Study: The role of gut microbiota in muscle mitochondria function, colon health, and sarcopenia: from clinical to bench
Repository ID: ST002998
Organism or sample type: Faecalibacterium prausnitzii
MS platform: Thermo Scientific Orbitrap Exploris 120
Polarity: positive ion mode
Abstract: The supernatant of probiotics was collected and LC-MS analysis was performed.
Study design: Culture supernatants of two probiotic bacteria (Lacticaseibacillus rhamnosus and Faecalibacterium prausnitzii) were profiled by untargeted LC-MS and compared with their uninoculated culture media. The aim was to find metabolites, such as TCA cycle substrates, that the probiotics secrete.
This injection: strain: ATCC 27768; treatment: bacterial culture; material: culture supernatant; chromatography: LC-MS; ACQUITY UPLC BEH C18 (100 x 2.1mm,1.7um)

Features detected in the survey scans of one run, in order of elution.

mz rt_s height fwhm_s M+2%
331.1 33 8.1e5 4 -
260.1 33 6.5e5 5 -
304.2 33 4.5e5 3 -
328.2 33 2.8e5 3 -
316.1 34 1.1e6 3 -
294.1 34 4.8e5 3 -
551.2 34 4.1e5 4 -
271.2 34 3.1e5 9 -
98.1 34 2.4e5 5 -
321.2 34 2.1e6 7 -
165.1 34 1.5e6 5 -
380.2 34 2.2e5 5 -
173.1 35 3.5e6 4 -
344.2 35 2.9e6 3 -
200.1 35 1.5e6 5 -
270.2 35 7.1e5 4 -
188.1 36 1.6e6 3 -
159.1 36 7.6e5 4 -
424.2 36 4.7e5 3 -
428.2 36 4.4e5 3 -
388.3 36 3.0e6 3 -
176.1 36 1.9e6 3 -
249.1 36 1.8e6 4 -
432.3 36 1.5e6 2 -
241.1 36 6.7e5 9 -
281.1 36 6.2e5 4 -
387.2 36 4.0e5 5 -
178.1 37 1.7e6 4 -
301.2 37 1.2e6 3 -
194.1 37 1.2e6 3 -
216.1 37 9.2e5 3 -
335.2 37 7.8e5 4 -
231.1 37 5.3e5 7 -
71.0 37 4.5e5 3 -
208.1 37 4.4e5 3 -
472.3 37 4.3e5 4 -
319.2 37 4.0e5 9 -
70.1 37 3.3e5 3 -
160.1 37 2.7e5 5 -
233.1 38 3.0e6 3 -
